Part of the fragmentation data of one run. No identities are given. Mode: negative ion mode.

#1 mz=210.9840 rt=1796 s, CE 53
strong (>30%): 200.1764 91.9895 75.9286 62.0274 63.9360

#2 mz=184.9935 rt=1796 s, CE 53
strong (>30%): 68.9958
medium (5-30%): 114.9918 91.9903 129.0969 99.9207 61.0600

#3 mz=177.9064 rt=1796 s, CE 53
strong (>30%): 61.9884
medium (5-30%): 141.8248 128.9972 82.0773 59.0035

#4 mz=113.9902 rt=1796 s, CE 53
strong (>30%): 68.9958 69.9992 86.9088 82.0866 110.0266 70.9454 110.0172

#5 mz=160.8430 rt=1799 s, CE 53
strong (>30%): 160.8434
medium (5-30%): 135.4132 52.9337

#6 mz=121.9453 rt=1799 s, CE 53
strong (>30%): 61.9883
weak (<5%): 63.9927 113.4349 101.1410 98.3888 84.7305 98.5413 81.6413 66.1938 50.2440

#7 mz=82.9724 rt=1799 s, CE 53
strong (>30%): 65.2729 52.3886

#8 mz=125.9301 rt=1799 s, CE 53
strong (>30%): 125.9304 91.9889 98.7428 110.4867 72.4141 60.1971

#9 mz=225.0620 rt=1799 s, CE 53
strong (>30%): 86.0804 56.0507 126.2972 119.7577 95.7267 57.0511

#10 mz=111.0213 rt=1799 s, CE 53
strong (>30%): 91.9896 71.2228 94.9275 91.4456 71.3513

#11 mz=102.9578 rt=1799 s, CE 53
strong (>30%): 61.9883 95.5019 91.9892 89.5539 76.8875 87.2901 75.5473 51.1722 51.6837

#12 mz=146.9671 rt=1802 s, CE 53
strong (>30%): 61.9883

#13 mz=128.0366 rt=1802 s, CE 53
strong (>30%): 128.0371
medium (5-30%): 118.7232 88.6652 89.1313

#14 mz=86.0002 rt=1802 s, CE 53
strong (>30%): 86.0003
medium (5-30%): 74.6408 80.0295 84.4975 57.0495
weak (<5%): 51.7575

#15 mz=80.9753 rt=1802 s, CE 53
strong (>30%): 51.1870 64.9557 64.0141

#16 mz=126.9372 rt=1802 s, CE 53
strong (>30%): 82.9466
medium (5-30%): 91.9897 75.7071

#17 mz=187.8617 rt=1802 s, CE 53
strong (>30%): 61.9883 141.8696
medium (5-30%): 159.8803 91.9905 145.8338 114.8746

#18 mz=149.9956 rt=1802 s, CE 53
strong (>30%): 91.9919 117.0279 144.8200 65.9986

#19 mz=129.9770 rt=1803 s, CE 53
strong (>30%): 61.9883
medium (5-30%): 91.9899 92.7788 54.6402 102.8232 51.0509

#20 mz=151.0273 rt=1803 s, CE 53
strong (>30%): 91.9911 112.6101 84.3998 90.1309 52.8532 77.4694 51.2386

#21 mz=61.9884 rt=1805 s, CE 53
strong (>30%): 61.9883

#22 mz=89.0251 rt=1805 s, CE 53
strong (>30%): 89.0250
medium (5-30%): 87.0095 51.1918
weak (<5%): 73.3691

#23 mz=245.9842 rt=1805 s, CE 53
strong (>30%): 61.9883
weak (<5%): 91.9903 238.2086 145.1596

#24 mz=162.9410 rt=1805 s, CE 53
strong (>30%): 61.9884
weak (<5%): 74.8825 88.9791

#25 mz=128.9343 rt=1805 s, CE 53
strong (>30%): 84.9436
medium (5-30%): 91.9929 99.4922 53.2296 99.3481 122.4242 74.2705 70.1947 55.8749 51.0004

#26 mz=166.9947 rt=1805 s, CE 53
strong (>30%): 68.9958
medium (5-30%): 91.9896 112.3599 52.1597 51.5451

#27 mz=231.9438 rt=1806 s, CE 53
strong (>30%): 61.9884
medium (5-30%): 99.9270 91.9915 215.9598 65.0078

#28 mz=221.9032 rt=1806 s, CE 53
strong (>30%): 118.9009 91.0603 119.1846 90.8047 60.2854 178.8043 136.4476 56.4812

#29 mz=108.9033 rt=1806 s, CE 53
strong (>30%): 84.4825 79.5542 77.8390 65.4914 62.4502 55.8809

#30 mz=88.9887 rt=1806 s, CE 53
strong (>30%): 62.6642 66.6519 50.5166

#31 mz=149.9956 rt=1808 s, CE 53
strong (>30%): 149.9955 106.0056
medium (5-30%): 73.2141 65.1774 58.3885 144.8643

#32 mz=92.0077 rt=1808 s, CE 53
strong (>30%): 62.9588 67.4830 60.7502

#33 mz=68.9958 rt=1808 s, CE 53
strong (>30%): 66.0879 56.3314 56.2237

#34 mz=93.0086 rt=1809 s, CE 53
strong (>30%): 65.0146 93.0103 64.0067

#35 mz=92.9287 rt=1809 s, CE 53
strong (>30%): 92.9290 65.0145 64.0069
medium (5-30%): 82.9699 65.0093

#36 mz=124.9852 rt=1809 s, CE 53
strong (>30%): 61.9883
medium (5-30%): 91.9899 96.9615
weak (<5%): 64.9464

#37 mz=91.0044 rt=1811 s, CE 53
strong (>30%): 88.4503

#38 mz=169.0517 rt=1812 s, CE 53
strong (>30%): 83.0144 91.9891 169.0518 92.9291 110.9872 65.9048

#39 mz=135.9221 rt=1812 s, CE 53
strong (>30%): 61.9883
medium (5-30%): 89.4123 123.1536 64.4894 63.6412

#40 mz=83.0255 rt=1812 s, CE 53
strong (>30%): 83.0257
medium (5-30%): 68.0019 80.2546 73.9624 58.2307 51.4375

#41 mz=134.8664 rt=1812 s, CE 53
strong (>30%): 134.8667 92.0264
medium (5-30%): 65.0145 91.9919 53.0733 123.0926

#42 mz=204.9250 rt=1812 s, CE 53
strong (>30%): 61.9883
medium (5-30%): 91.9913 120.1350 76.0341

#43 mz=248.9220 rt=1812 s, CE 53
strong (>30%): 99.9268 91.9912 114.9143 90.1239

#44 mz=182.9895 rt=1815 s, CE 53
strong (>30%): 68.9959
medium (5-30%): 112.9872

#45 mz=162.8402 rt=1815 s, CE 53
strong (>30%): 61.9883
medium (5-30%): 162.8405 91.9931
weak (<5%): 65.3149 54.7442

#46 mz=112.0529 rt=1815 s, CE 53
strong (>30%): 112.0534 60.0177 67.0416 57.9355

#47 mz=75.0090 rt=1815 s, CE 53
strong (>30%): 75.0091

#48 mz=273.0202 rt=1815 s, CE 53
strong (>30%): 68.9959 268.2797 124.8538 61.9885 153.8623

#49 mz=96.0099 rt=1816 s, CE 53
strong (>30%): 68.0143 50.0035 96.0103
medium (5-30%): 54.9519 58.0309

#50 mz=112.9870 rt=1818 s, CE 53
strong (>30%): 68.9959
weak (<5%): 112.9871

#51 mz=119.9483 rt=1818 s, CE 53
strong (>30%): 61.9884
weak (<5%): 91.9915

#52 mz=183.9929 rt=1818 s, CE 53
strong (>30%): 68.9959 69.9993
medium (5-30%): 113.9901 112.9870
weak (<5%): 91.9939

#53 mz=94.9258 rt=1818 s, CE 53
strong (>30%): 94.9259 91.9933 91.9883 65.9536

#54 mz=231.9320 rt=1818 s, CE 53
strong (>30%): 61.9883
medium (5-30%): 99.9268 180.8378 163.8506 77.9594

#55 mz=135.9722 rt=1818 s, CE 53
strong (>30%): 61.9883
medium (5-30%): 91.9903 128.8739 69.0681 51.0317

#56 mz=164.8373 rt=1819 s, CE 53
strong (>30%): 61.9884 164.8380 111.1137 97.8271 101.1891 51.2613

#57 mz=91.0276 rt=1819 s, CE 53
strong (>30%): 50.3594 70.0545 75.7857 67.2664

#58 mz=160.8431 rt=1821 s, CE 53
strong (>30%): 160.8434
medium (5-30%): 128.2141 113.2850 83.6653 57.1062 57.4122 52.4619

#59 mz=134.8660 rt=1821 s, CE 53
strong (>30%): 134.8670 92.0265 65.0146
medium (5-30%): 66.0101 99.9264

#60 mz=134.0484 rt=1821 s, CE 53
strong (>30%): 134.0488 107.0376
medium (5-30%): 91.9941 90.0103 87.0114 52.9344

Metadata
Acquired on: Thermo Q Exactive Orbitrap
Study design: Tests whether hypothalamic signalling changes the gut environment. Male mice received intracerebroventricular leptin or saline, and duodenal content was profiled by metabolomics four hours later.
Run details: run type: pooled QC; chromatography: HILIC; Merck SeQuant ZIC-HILIC (150 x 2.1 mm, 5 µm); treatment group: Quality Control; material: Duodenum; sample source: Quality Control
Title: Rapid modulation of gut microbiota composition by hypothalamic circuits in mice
